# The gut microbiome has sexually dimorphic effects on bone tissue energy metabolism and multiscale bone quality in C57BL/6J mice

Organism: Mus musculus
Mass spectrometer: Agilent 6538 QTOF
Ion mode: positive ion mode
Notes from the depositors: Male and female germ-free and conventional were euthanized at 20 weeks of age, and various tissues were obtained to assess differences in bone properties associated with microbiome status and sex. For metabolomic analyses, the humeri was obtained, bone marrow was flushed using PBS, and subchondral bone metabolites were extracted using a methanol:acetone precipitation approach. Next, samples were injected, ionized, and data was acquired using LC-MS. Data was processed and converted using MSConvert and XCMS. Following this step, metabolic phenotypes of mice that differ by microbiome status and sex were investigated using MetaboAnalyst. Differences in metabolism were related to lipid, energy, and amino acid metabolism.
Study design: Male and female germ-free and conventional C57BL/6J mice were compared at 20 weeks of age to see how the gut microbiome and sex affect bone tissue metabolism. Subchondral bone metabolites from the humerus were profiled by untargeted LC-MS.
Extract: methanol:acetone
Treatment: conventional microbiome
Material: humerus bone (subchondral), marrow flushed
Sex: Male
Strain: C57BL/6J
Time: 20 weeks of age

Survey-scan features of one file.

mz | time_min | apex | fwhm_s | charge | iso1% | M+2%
204.884 | 14.74 | 1.1e3 | 15 | - | - | -
120.968 | 14.77 | 2.5e3 | 26 | - | - | -
110.945 | 14.77 | 1.7e3 | 11 | - | - | -
109.987 | 14.77 | 9.2e2 | 40 | - | - | -
285.276 | 14.79 | 1.8e3 | 8 | - | - | -
297.164 | 14.79 | 1.4e3 | 56 | - | - | -
214.136 | 14.79 | 1.3e3 | 86 | - | - | -
146.077 | 14.79 | 1.2e3 | 15 | - | - | -
132.099 | 14.81 | 1.8e3 | 33 | - | - | -
102.940 | 14.81 | 1.7e3 | 15 | - | - | -
288.918 | 14.81 | 1.1e3 | 33 | - | - | -
305.154 | 14.83 | 1.6e3 | 37 | - | - | -
158.959 | 14.83 | 1.5e3 | 49 | - | - | -
148.906 | 14.83 | 8.5e2 | 11 | - | - | -
143.995 | 14.86 | 1.6e3 | 12 | - | - | -
425.210 | 14.86 | 1.3e3 | 10 | - | - | -
138.965 | 14.86 | 8.6e2 | 8 | - | - | -
137.106 | 14.88 | 2.2e3 | 30 | - | - | -
148.110 | 14.88 | 1.9e3 | 15 | - | - | -
215.083 | 14.88 | 1.2e3 | 12 | - | - | -
100.928 | 14.90 | 2.6e3 | 18 | - | - | -
231.905 | 14.90 | 2.5e3 | 38 | - | - | -
138.961 | 14.90 | 1.0e3 | 11 | - | - | -
100.932 | 14.92 | 1.6e3 | 11 | - | - | -
215.119 | 14.92 | 1.1e3 | 22 | - | - | -
161.981 | 14.95 | 1.4e3 | 14 | - | - | -
120.078 | 14.95 | 1.4e3 | 31 | - | - | -
110.056 | 14.95 | 9.0e2 | 22 | - | - | -
158.976 | 14.97 | 1.5e3 | 33 | - | - | -
110.974 | 14.97 | 1.1e3 | 8 | - | - | -
142.945 | 14.97 | 1.0e3 | 31 | - | - | -
138.101 | 14.99 | 7.1e3 | 46 | - | - | -
140.915 | 14.99 | 8.6e2 | 15 | - | - | -
300.910 | 14.99 | 7.5e2 | 7 | - | - | -
301.134 | 15.02 | 1.6e3 | 40 | - | - | -
239.234 | 15.02 | 1.1e3 | 26 | - | - | -
256.902 | 15.02 | 1.0e3 | 19 | - | - | -
168.946 | 15.04 | 1.5e3 | 20 | - | - | -
143.991 | 15.04 | 1.5e3 | 8 | - | - | -
102.937 | 15.06 | 1.4e3 | 23 | - | - | -
